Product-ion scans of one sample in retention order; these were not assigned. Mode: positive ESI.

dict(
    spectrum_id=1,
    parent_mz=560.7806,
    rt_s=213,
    mzs=[223.1059, 132.0992, 86.0913, 136.0742, 231.1696, 380.1449, 251.0985, 184.0700, 213.0841, 558.2574, 129.0996, 558.8242, 557.8039, 224.1091],
    intensities=[1000, 754, 741, 725, 661, 646, 620, 613, 431, 399, 364, 335, 265, 262]
)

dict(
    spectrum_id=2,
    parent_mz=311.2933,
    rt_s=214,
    mzs=[311.2952, 247.2382, 293.2082, 168.1326, 265.2527, 291.1920, 151.1099, 309.2082, 196.1301, 95.0813, 293.1777, 106.0623, 181.1022, 123.0776],
    intensities=[1000, 441, 327, 308, 308, 256, 251, 251, 213, 194, 194, 185, 185, 180]
)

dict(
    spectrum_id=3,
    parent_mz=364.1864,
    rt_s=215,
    mzs=[364.1877, 336.1931, 239.1361, 337.1973, 223.1434, 86.0944, 110.0578, 193.1322, 166.1208, 137.0939, 125.0668, 128.0672, 207.1114, 292.2059],
    intensities=[1000, 790, 246, 142, 141, 132, 123, 108, 99, 95, 90, 84, 81, 80]
)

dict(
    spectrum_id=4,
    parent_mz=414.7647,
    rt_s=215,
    mzs=[86.0929, 89.0561, 177.1081, 195.0891, 406.7483, 398.1688, 227.0952, 133.0845, 406.2361, 120.0790, 388.1642, 413.1231, 287.1871, 255.1033],
    intensities=[1000, 815, 498, 318, 277, 258, 249, 240, 240, 235, 230, 226, 221, 217]
)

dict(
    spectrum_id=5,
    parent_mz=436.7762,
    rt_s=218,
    mzs=[133.0847, 177.1110, 89.0569, 199.1243, 221.1389, 428.2639, 243.1508, 428.7627, 210.1131, 124.0769, 133.0579, 144.0756, 254.1459, 155.0984],
    intensities=[1000, 799, 757, 405, 342, 333, 243, 229, 189, 176, 168, 159, 153, 143]
)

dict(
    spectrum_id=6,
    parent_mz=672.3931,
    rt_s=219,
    mzs=[672.3940, 244.0915, 428.2119, 357.1751, 86.0940, 400.2207, 159.0914, 187.0694, 541.3008, 157.1301, 185.1264, 311.1699, 242.1481, 329.1743],
    intensities=[1000, 326, 311, 196, 163, 138, 125, 122, 105, 98, 93, 89, 87, 87]
)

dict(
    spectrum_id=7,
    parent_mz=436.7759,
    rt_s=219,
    mzs=[89.0570, 133.0823, 177.1104, 428.2589, 221.1387, 265.1645, 326.2036, 166.0879, 199.1272, 436.7777, 435.2064, 86.0920, 211.1439, 210.1159],
    intensities=[1000, 705, 648, 452, 332, 332, 304, 241, 239, 239, 222, 216, 213, 202]
)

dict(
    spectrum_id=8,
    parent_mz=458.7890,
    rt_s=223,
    mzs=[133.0844, 89.0574, 177.1116, 450.2744, 221.1378, 116.0673, 199.1231, 166.0907, 458.7878, 144.0745, 188.1004, 86.0937, 243.1469, 185.1638],
    intensities=[1000, 999, 505, 429, 325, 313, 249, 245, 221, 191, 157, 140, 123, 113]
)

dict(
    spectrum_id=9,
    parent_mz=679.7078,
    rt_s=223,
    mzs=[679.7077, 120.0788, 129.1012, 677.3486, 233.1645, 302.0914, 673.3705, 86.0915, 677.4185, 608.3650, 676.3637, 159.0898, 201.1261, 262.1684],
    intensities=[1000, 752, 458, 371, 361, 339, 332, 300, 300, 294, 281, 277, 264, 255]
)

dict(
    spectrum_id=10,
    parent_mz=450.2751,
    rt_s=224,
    mzs=[177.1118, 89.0561, 133.0836, 120.0789, 86.0937, 180.1024, 263.1394, 155.1005, 221.1364, 143.1138, 178.1153, 325.1649, 90.0674, 448.2064],
    intensities=[1000, 631, 595, 327, 277, 260, 254, 240, 240, 212, 151, 151, 145, 140]
)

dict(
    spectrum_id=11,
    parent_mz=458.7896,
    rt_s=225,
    mzs=[177.1126, 89.0575, 133.0842, 86.0926, 221.1384, 450.2799, 102.0639, 245.1812, 120.0761, 116.0685, 265.1659, 129.1039, 130.0685, 166.0917],
    intensities=[1000, 728, 667, 391, 384, 361, 333, 313, 269, 262, 241, 228, 194, 180]
)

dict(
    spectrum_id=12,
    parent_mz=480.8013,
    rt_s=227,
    mzs=[133.0845, 89.0567, 177.1108, 221.1380, 472.2896, 480.8023, 243.1529, 188.1027, 166.0875, 232.1289, 199.1244, 210.1130, 144.0742, 87.0414],
    intensities=[1000, 797, 632, 362, 323, 297, 234, 208, 184, 184, 172, 161, 153, 148]
)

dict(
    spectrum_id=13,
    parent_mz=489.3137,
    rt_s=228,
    mzs=[480.8023, 133.0839, 89.0578, 483.7806, 483.2820, 489.3100, 481.3012, 472.2878, 177.1116, 221.1370, 298.1609, 345.1346, 232.1289, 254.1434],
    intensities=[1000, 832, 555, 546, 455, 421, 400, 302, 298, 253, 218, 212, 189, 189]
)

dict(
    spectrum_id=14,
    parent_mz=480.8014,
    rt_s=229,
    mzs=[133.0834, 89.0560, 86.0937, 221.1392, 120.0804, 177.1107, 472.2869, 243.1500, 199.1266, 480.8070, 232.1293, 166.0897, 80.0529, 166.0596],
    intensities=[1000, 406, 228, 222, 219, 196, 187, 172, 163, 147, 126, 118, 115, 111]
)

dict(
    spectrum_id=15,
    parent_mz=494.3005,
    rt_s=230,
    mzs=[133.0841, 177.1114, 89.0567, 221.1381, 199.1244, 155.0983, 243.1522, 265.1646, 494.3019, 102.0657, 80.0510, 164.1036, 483.7825, 124.0817],
    intensities=[1000, 873, 797, 476, 452, 387, 239, 193, 139, 128, 104, 90, 76, 73]
)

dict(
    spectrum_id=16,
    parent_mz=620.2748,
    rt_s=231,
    mzs=[217.1346, 620.2761, 245.1295, 617.3594, 136.0743, 233.1022, 159.0883, 129.1023, 217.0840, 299.1414, 220.1128, 277.1508, 263.1446, 245.1857],
    intensities=[1000, 879, 386, 298, 283, 215, 203, 192, 180, 174, 162, 153, 147, 145]
)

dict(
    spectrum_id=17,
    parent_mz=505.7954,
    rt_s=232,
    mzs=[89.0567, 133.0836, 177.1115, 221.1369, 494.3012, 502.8166, 210.1139, 503.3167, 243.1517, 188.1030, 166.0901, 232.1315, 102.0644, 265.1655],
    intensities=[1000, 979, 485, 305, 228, 208, 203, 196, 158, 145, 135, 118, 109, 108]
)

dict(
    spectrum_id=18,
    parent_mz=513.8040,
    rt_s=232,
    mzs=[505.2922, 133.0839, 513.8014, 502.8144, 89.0565, 177.1105, 503.3132, 505.7956, 511.3261, 494.2998, 511.8319, 254.1408, 210.1141, 166.0868],
    intensities=[1000, 812, 728, 716, 624, 561, 407, 314, 295, 239, 225, 223, 137, 136]
)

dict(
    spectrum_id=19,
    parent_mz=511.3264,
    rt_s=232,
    mzs=[502.8144, 133.0840, 505.2931, 89.0564, 177.1128, 503.3128, 511.3309, 494.2968, 505.7948, 232.1304, 221.1371, 144.0746, 134.0872, 298.1681],
    intensities=[1000, 686, 578, 527, 410, 395, 373, 366, 274, 225, 171, 161, 155, 146]
)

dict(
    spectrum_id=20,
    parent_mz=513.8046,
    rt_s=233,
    mzs=[89.0570, 133.0839, 505.2913, 177.1101, 513.8003, 221.1377, 502.8189, 505.7890, 155.1000, 503.3194, 229.1520, 265.1679, 232.1276, 511.3270],
    intensities=[1000, 667, 547, 528, 420, 409, 320, 306, 240, 198, 195, 167, 157, 114]
)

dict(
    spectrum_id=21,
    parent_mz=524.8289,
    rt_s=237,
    mzs=[133.0844, 89.0572, 177.1110, 524.8253, 221.1376, 516.3129, 199.1253, 265.1650, 166.0876, 254.1402, 243.1537, 155.0975, 144.0748, 232.1280],
    intensities=[1000, 846, 692, 436, 348, 340, 229, 171, 161, 151, 147, 116, 108, 97]
)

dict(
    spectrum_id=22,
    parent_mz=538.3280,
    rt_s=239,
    mzs=[133.0845, 89.0570, 177.1113, 221.1378, 199.1252, 243.1505, 538.3257, 265.1646, 124.0788, 155.0980, 102.0655, 146.0934, 87.0407, 148.0021],
    intensities=[1000, 827, 790, 535, 409, 354, 230, 177, 161, 156, 142, 122, 114, 112]
)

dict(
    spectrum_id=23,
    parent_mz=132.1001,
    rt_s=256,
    mzs=[132.1017, 86.0949, 86.0770, 99.0173],
    intensities=[1000, 891, 173, 102]
)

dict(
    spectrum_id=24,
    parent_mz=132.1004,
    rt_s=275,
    mzs=[132.1008, 86.0937, 115.0195, 87.0963],
    intensities=[1000, 683, 85, 72]
)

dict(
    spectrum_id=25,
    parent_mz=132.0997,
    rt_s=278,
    mzs=[132.1016, 86.0942, 87.0955, 113.9576, 112.0247],
    intensities=[1000, 549, 229, 69, 65]
)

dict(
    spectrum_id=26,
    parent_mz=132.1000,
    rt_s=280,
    mzs=[132.1004, 86.0935, 113.9633],
    intensities=[1000, 746, 109]
)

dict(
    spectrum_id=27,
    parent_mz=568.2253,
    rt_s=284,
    mzs=[545.2098, 527.1940, 411.2187, 429.2328, 447.2422, 393.2103, 528.2007, 546.2074, 412.2224, 394.2158, 529.2028, 466.2542, 430.2314, 509.1871],
    intensities=[1000, 762, 636, 360, 330, 245, 182, 162, 144, 120, 113, 102, 98, 95]
)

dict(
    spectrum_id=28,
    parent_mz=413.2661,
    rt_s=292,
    mzs=[413.2685, 177.1174, 81.0655, 150.1384, 287.2096, 410.3474, 135.0798, 375.2173, 80.0487, 346.2298, 331.1846, 209.1162, 215.1134, 162.1110],
    intensities=[1000, 120, 103, 100, 96, 96, 91, 91, 88, 78, 76, 74, 74, 71]
)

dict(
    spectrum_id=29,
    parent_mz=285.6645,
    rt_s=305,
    mzs=[224.1236, 260.1447, 215.1202, 251.1427, 233.1299, 242.1358, 272.1583, 206.1143, 190.0892, 271.1184, 199.1462, 197.1062, 198.1190, 253.1391],
    intensities=[1000, 918, 774, 670, 519, 444, 342, 262, 226, 130, 127, 122, 122, 120]
)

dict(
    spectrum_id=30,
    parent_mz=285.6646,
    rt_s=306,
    mzs=[224.1250, 233.1290, 251.1400, 260.1445, 215.1197, 242.1346, 206.1129, 272.1581, 95.0832, 263.1478, 144.0633, 271.1212, 159.1142, 197.1048],
    intensities=[1000, 859, 728, 687, 570, 440, 404, 349, 176, 162, 153, 147, 135, 133]
)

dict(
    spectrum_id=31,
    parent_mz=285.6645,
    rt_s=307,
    mzs=[224.1232, 251.1388, 260.1451, 233.1310, 215.1203, 242.1315, 272.1532, 283.1659, 206.1145, 269.1066, 263.1492, 245.1417, 229.0701, 161.0728],
    intensities=[1000, 854, 644, 626, 561, 404, 335, 207, 181, 143, 139, 136, 132, 121]
)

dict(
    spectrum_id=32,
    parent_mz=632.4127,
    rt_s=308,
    mzs=[355.2620, 465.2503, 447.2390, 373.2738, 411.2188, 356.2723, 338.2459, 429.2317, 412.2208, 605.3970, 393.2074, 428.2722, 448.2409, 247.1687],
    intensities=[1000, 712, 562, 490, 380, 332, 301, 298, 281, 277, 233, 223, 223, 212]
)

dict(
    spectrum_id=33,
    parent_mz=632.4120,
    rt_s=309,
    mzs=[632.4127, 447.2398, 465.2503, 355.2626, 356.2722, 373.2721, 429.2258, 374.2717, 463.2396, 89.0569, 623.4473, 177.1268, 448.2411, 357.2671],
    intensities=[1000, 852, 849, 743, 561, 371, 356, 296, 249, 234, 210, 200, 197, 195]
)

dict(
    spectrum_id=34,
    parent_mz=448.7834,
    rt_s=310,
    mzs=[447.2392, 437.2758, 429.2292, 355.2607, 410.2621, 428.7749, 373.2737, 437.7787, 411.2261, 337.2518, 428.2655, 159.1175, 405.2326, 391.2935],
    intensities=[1000, 734, 711, 709, 476, 291, 286, 276, 243, 198, 198, 177, 175, 170]
)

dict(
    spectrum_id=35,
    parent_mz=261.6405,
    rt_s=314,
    mzs=[232.1236, 241.1266, 250.1351, 223.1164, 214.1134, 191.1007, 223.0868, 189.1178, 217.0740, 173.0929, 164.0814, 251.1377, 196.1013, 241.3041],
    intensities=[1000, 931, 634, 601, 294, 163, 137, 134, 131, 127, 121, 121, 118, 118]
)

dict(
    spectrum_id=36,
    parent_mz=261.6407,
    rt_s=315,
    mzs=[241.1273, 232.1225, 223.1179, 250.1319, 259.1320, 182.0951, 214.1055, 224.1182, 170.0813, 185.0804, 196.1046, 219.1319, 176.0753, 237.1769],
    intensities=[1000, 817, 561, 489, 154, 143, 138, 138, 135, 135, 112, 112, 104, 97]
)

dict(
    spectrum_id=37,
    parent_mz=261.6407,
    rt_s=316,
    mzs=[241.1280, 232.1234, 214.1099, 223.1184, 250.1321, 205.1084, 176.0783, 259.1387, 236.7790, 252.1265, 252.8828, 251.1010, 242.2460, 169.0853],
    intensities=[1000, 895, 766, 729, 596, 344, 215, 185, 143, 136, 136, 132, 128, 121]
)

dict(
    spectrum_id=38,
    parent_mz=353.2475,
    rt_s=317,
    mzs=[353.2501, 145.1023, 183.1156, 271.1701, 159.1157, 245.1559, 297.1893, 170.1083, 185.1349, 184.1246, 127.0714, 335.2376, 337.2575, 197.1334],
    intensities=[1000, 221, 190, 164, 160, 154, 142, 141, 139, 131, 129, 129, 116, 107]
)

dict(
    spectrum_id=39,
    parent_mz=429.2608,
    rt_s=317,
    mzs=[429.2623, 413.3087, 159.1130, 355.2626, 81.0681, 389.2568, 375.2727, 135.1167, 338.2559, 427.7514, 414.3097, 344.2351, 339.2283, 373.2618],
    intensities=[1000, 130, 109, 101, 100, 96, 75, 71, 67, 62, 61, 57, 54, 54]
)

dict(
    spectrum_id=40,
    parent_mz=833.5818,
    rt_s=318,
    mzs=[632.4122, 389.2686, 632.9150, 431.2763, 353.2463, 407.2781, 425.2899, 355.2630, 633.4128, 371.2596, 426.3198, 429.2565, 390.2755, 373.2744],
    intensities=[1000, 656, 603, 477, 283, 268, 247, 222, 221, 207, 160, 159, 151, 132]
)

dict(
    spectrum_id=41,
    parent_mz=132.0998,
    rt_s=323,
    mzs=[132.0998, 86.0935, 87.0403, 113.9685, 88.9470],
    intensities=[1000, 898, 132, 106, 98]
)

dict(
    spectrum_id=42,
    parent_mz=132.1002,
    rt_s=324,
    mzs=[86.0932, 132.0982, 112.0259, 113.9599, 105.0628, 116.0580, 90.9026, 118.9791, 87.0974],
    intensities=[1000, 825, 190, 117, 102, 70, 63, 60, 48]
)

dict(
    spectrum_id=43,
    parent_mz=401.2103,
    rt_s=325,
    mzs=[308.1656, 401.2112, 383.1998, 280.1721, 222.1854, 309.1716, 145.0589, 179.0454, 223.1680, 262.1784, 239.1472, 384.2009, 281.1782, 366.1739],
    intensities=[1000, 1000, 607, 418, 299, 192, 183, 158, 130, 125, 116, 99, 85, 73]
)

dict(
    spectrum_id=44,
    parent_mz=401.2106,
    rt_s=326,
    mzs=[308.1686, 401.2127, 222.1840, 145.0594, 383.2008, 280.1725, 169.1035, 239.1429, 223.1813, 309.1741, 264.1906, 384.1908, 262.1831, 365.1910],
    intensities=[1000, 569, 422, 361, 290, 212, 182, 160, 141, 108, 101, 95, 94, 85]
)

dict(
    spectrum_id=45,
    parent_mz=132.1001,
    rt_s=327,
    mzs=[132.1026, 86.0933, 87.1004, 113.9609, 115.9581, 119.9506],
    intensities=[1000, 933, 148, 70, 70, 60]
)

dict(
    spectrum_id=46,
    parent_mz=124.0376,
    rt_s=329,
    mzs=[124.0371, 111.0206, 88.9492],
    intensities=[1000, 30, 29]
)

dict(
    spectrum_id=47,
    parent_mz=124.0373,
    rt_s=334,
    mzs=[124.0361, 84.9541],
    intensities=[1000, 49]
)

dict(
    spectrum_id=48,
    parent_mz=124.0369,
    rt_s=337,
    mzs=[124.0366, 80.0433, 105.9965, 107.0556, 109.0410],
    intensities=[1000, 93, 48, 48, 35]
)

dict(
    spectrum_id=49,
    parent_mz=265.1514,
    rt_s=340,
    mzs=[242.1327, 254.1444, 224.1237, 233.1280, 263.1471, 215.1214, 251.1386, 206.1126, 197.1080, 236.1326, 159.1155, 131.0830, 232.1288, 175.0299],
    intensities=[1000, 998, 996, 629, 307, 236, 204, 181, 117, 117, 109, 104, 91, 89]
)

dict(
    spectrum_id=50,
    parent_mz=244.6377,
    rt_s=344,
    mzs=[242.1357, 233.1303, 224.1238, 206.1140, 215.1184, 170.0771, 234.1298, 177.0835, 107.0826, 176.0793, 197.1032, 225.1187, 232.7489, 130.0897],
    intensities=[1000, 714, 498, 75, 69, 64, 61, 50, 46, 44, 44, 39, 36, 31]
)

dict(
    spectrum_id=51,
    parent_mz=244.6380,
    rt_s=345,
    mzs=[233.1300, 242.1332, 224.1252, 215.1182, 243.1367, 196.0944, 170.0760, 147.1173, 233.2287, 121.0992, 232.9925, 157.0141, 226.2156, 188.1035],
    intensities=[1000, 816, 412, 166, 82, 80, 61, 50, 48, 47, 47, 45, 41, 40]
)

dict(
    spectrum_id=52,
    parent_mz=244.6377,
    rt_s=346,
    mzs=[242.1349, 224.1228, 233.1308, 170.0778, 183.0850, 163.0715, 184.0891, 141.0853, 165.0769, 83.0838, 187.1439, 145.0986, 197.0633, 144.0603],
    intensities=[1000, 810, 747, 163, 151, 103, 87, 83, 74, 71, 67, 62, 60, 59]
)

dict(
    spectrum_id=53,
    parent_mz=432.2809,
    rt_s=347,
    mzs=[432.2802, 413.3049, 415.3185, 161.1287, 227.1339, 414.3088, 396.2921, 119.0830, 215.1740, 395.2987, 405.7379, 121.0992, 225.1573, 221.1582],
    intensities=[1000, 609, 240, 208, 167, 154, 124, 115, 115, 109, 106, 104, 102, 100]
)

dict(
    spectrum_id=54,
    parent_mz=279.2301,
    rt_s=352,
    mzs=[279.2278, 216.1318, 225.1284, 246.1428, 131.0822, 195.0544, 207.0767, 173.1306, 261.2162, 275.1366, 116.0066, 255.9587, 266.1571, 197.1078],
    intensities=[1000, 784, 448, 336, 304, 280, 280, 272, 272, 272, 264, 264, 264, 256]
)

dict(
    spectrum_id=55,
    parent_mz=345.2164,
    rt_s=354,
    mzs=[345.2162, 285.1926, 286.2001, 206.0702, 170.0553, 215.0737, 186.0773, 216.0622, 285.3050, 184.0698, 199.0942, 77.0013, 301.2226, 173.0731],
    intensities=[1000, 189, 89, 88, 74, 70, 66, 63, 61, 59, 58, 55, 55, 53]
)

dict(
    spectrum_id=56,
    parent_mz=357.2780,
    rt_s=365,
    mzs=[357.2799, 355.2637, 135.1124, 171.1187, 321.2495, 149.1336, 247.1639, 281.1353, 288.9197, 319.1245, 155.0090, 84.0749, 203.1462, 265.2498],
    intensities=[1000, 267, 231, 227, 199, 187, 167, 163, 155, 143, 139, 135, 131, 131]
)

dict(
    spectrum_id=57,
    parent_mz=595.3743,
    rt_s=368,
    mzs=[188.0700, 541.3436, 337.2506, 595.3657, 577.3627, 559.3533, 205.0949, 560.3489, 146.0591, 542.3488, 159.0923, 180.0918, 241.1545, 543.3484],
    intensities=[1000, 897, 619, 617, 475, 457, 424, 323, 315, 272, 214, 152, 152, 146]
)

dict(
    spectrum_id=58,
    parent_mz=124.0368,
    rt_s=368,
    mzs=[124.0367, 84.9577],
    intensities=[1000, 39]
)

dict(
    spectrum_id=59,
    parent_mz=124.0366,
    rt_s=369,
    mzs=[124.0379, 79.0525, 109.9462, 113.9614, 84.9544, 90.9414, 93.0189],
    intensities=[1000, 59, 51, 37, 36, 36, 29]
)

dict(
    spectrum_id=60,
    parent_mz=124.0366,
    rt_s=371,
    mzs=[124.0377, 124.0846, 123.0535, 123.0889, 123.1146],
    intensities=[1000, 221, 182, 50, 35]
)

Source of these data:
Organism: Mus musculus
MS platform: maXis
Study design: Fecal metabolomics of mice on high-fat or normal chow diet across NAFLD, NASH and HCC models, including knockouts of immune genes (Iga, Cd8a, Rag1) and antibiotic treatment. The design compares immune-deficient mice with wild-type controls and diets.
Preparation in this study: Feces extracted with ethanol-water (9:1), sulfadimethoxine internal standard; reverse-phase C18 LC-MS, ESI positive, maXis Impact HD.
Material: feces
Genotype: Iga knockout
Time: 11 months
Strain: C57Bl/6
Method: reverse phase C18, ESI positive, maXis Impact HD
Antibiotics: none
Health: NASH, HCC, no IgA
Extract: ethanol-water (9:1)
Treatment: high-fat diet
Title: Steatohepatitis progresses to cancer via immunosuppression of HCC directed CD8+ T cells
